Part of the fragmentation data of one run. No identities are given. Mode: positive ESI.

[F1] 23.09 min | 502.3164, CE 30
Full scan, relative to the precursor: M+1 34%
69.879:27 88.112:100 157.846:39 159.862:28 194.884:29

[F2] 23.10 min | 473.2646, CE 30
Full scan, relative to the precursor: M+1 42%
59.060:100 77.113:25 100.986:28 146.014:23 146.031:30 238.099:27 239.761:27

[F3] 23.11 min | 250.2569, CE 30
118.123:40 119.126:14 132.138:91 133.142:100

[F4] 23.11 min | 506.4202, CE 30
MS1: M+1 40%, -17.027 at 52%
88.112:100 135.881:37 142.074:32 152.806:33 175.867:35

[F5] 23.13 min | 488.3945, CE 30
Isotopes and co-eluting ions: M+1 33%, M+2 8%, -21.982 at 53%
88.112:100 110.830:85 144.067:77 188.967:77

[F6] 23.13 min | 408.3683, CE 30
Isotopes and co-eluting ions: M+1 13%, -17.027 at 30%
89.060:100 102.086:92 112.994:89 175.915:79

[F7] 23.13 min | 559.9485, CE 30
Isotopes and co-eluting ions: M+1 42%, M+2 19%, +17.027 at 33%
222.170:33 279.917:41 412.327:37 543.909:100

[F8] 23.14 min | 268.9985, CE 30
73.065:34 104.992:100 192.202:36 226.078:38

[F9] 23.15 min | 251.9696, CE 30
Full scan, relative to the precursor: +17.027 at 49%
51.221:18 53.658:20 83.906:19 96.623:18 102.127:100 113.260:18 172.073:20

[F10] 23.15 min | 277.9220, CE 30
55.436:34 59.653:32 62.208:34 101.439:33 105.501:39 107.967:100 121.998:34 146.154:54 197.266:33 242.339:39

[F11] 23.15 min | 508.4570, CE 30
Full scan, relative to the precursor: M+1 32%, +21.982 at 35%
74.003:24 88.112:100 118.123:38 360.313:28

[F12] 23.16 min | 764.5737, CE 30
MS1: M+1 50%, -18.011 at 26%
102.128:100

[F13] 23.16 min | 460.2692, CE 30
119.086:51 159.065:100 383.315:88 401.451:18

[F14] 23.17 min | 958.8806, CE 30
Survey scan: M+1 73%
220.739:95 282.258:96 619.871:100

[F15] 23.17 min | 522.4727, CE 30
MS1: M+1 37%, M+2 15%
55.569:40 56.584:37 59.443:42 80.344:38 88.112:100 102.127:79 112.568:37 127.997:42 165.757:38 212.492:37

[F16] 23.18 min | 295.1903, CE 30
63.551:87 98.973:87 103.651:83 109.775:100 141.827:88

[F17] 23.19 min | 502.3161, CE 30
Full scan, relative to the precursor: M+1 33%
88.112:100 98.834:28 102.127:31 164.334:29

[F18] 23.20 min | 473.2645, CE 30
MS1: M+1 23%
59.060:100 59.918:23 88.112:32

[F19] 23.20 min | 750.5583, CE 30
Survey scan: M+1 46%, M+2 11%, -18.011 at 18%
88.112:100

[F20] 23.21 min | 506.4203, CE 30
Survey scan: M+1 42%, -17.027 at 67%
56.075:31 88.112:100 92.547:36 177.707:31

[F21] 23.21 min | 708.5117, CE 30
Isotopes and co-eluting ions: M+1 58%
131.876:28 211.134:28 226.805:34 250.826:36 333.293:33 495.265:88 551.329:100 607.395:67 663.449:46

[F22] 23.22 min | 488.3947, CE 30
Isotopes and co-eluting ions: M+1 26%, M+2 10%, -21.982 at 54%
74.727:95 76.446:100 130.293:93

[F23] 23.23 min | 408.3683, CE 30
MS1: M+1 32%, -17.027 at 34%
51.586:52 63.774:51 79.707:57 81.924:51 89.059:100 132.541:52 135.365:57 145.283:55 207.574:60

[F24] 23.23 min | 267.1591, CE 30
51.848:95 61.591:97 113.152:100 162.024:75 212.974:80

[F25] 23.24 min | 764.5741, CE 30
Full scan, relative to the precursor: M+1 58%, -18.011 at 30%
102.128:100 150.009:2 268.860:2 271.105:3

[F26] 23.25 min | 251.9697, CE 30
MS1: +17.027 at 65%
86.082:22 88.112:21 102.127:100 118.982:22

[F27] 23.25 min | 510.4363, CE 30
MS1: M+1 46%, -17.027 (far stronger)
67.400:100 178.953:87 182.593:93 359.532:96 390.091:90

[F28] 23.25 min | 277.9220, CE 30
62.065:26 107.967:100 146.154:52 169.333:23

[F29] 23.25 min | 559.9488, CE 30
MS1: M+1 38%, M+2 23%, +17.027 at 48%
96.088:44 344.166:48 410.355:46 525.897:78 543.912:100

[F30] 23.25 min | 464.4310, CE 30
60.967:5 74.096:100 88.112:12 129.152:5

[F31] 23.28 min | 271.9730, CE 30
57.833:46 77.737:36 92.889:40 104.992:75 107.967:100 130.330:37

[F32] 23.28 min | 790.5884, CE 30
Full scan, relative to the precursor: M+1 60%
89.060:92 116.095:70 133.086:100 148.911:77 439.913:82

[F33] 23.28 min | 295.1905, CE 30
54.759:98 56.056:94 68.602:93 70.989:100 73.137:98 110.756:99

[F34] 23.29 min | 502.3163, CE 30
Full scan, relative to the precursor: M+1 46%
56.954:26 80.278:24 88.112:100 95.402:25 105.487:24 115.727:24 261.050:29

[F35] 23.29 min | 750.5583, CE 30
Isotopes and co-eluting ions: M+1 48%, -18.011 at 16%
88.112:100

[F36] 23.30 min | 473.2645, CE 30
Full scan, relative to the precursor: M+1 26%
59.060:100 76.887:30 270.074:28

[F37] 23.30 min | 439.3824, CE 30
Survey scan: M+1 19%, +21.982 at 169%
58.752:62 118.657:63 125.494:68 133.086:100 328.461:66

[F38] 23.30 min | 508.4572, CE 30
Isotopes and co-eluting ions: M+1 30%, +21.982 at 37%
61.601:36 87.783:37 88.112:100 118.123:35 161.020:33 254.560:37

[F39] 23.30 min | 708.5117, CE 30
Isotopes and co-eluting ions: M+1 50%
495.263:100 551.326:74 607.392:71 663.455:49

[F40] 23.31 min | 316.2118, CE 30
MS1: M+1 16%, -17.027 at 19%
59.124:65 80.934:74 253.833:68 316.208:100

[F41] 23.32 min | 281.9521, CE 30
78.060:44 80.219:45 104.992:100 197.466:40

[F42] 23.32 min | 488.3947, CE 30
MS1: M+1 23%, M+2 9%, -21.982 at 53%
64.169:80 77.713:86 177.406:86 282.405:100

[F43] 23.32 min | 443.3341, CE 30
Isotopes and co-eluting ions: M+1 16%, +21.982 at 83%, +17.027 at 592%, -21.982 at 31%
50.786:27 60.575:22 67.608:23 71.036:25 75.076:27 82.318:25 84.741:24 110.824:31 113.448:28 443.337:100

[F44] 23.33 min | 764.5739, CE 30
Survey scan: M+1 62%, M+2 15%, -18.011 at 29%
102.128:100 186.134:2 298.456:3 712.372:3

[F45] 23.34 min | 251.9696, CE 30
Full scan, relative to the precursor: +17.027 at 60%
52.696:16 53.856:13 54.612:17 57.883:15 58.787:13 90.363:14 102.127:100 243.833:15 243.998:14

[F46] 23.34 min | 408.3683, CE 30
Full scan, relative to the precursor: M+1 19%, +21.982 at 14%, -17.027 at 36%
50.042:86 53.151:86 74.335:83 84.713:94 112.442:100 113.260:94 136.160:95 149.938:86 192.406:86 273.534:100

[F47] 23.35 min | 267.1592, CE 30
63.296:99 120.242:100 148.077:84 163.459:82

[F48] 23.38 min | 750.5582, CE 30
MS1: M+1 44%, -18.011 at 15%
88.112:100

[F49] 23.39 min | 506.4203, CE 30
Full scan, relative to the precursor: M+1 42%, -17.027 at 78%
88.112:100 129.115:36 325.278:38 356.258:36

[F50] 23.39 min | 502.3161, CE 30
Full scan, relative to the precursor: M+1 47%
88.112:100 187.787:25 205.092:21 308.802:20 380.408:22

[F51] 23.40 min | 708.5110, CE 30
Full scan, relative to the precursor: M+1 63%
76.061:29 139.004:32 159.906:28 217.775:27 239.743:33 495.266:61 551.333:81 607.391:100

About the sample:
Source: Caenorhabditis elegans
MS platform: Thermo Orbitrap ID-X Tribrid
Study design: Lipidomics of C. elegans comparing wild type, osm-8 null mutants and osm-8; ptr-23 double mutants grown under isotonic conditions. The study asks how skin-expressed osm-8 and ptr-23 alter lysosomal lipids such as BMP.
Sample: method: positive mode lipidomics, C18; material: whole worms (day 1 adults); time: day 1 adult; genotype: osm-8(dr170) mutant; medium: NGM plates with OP50, 51 mM NaCl
Data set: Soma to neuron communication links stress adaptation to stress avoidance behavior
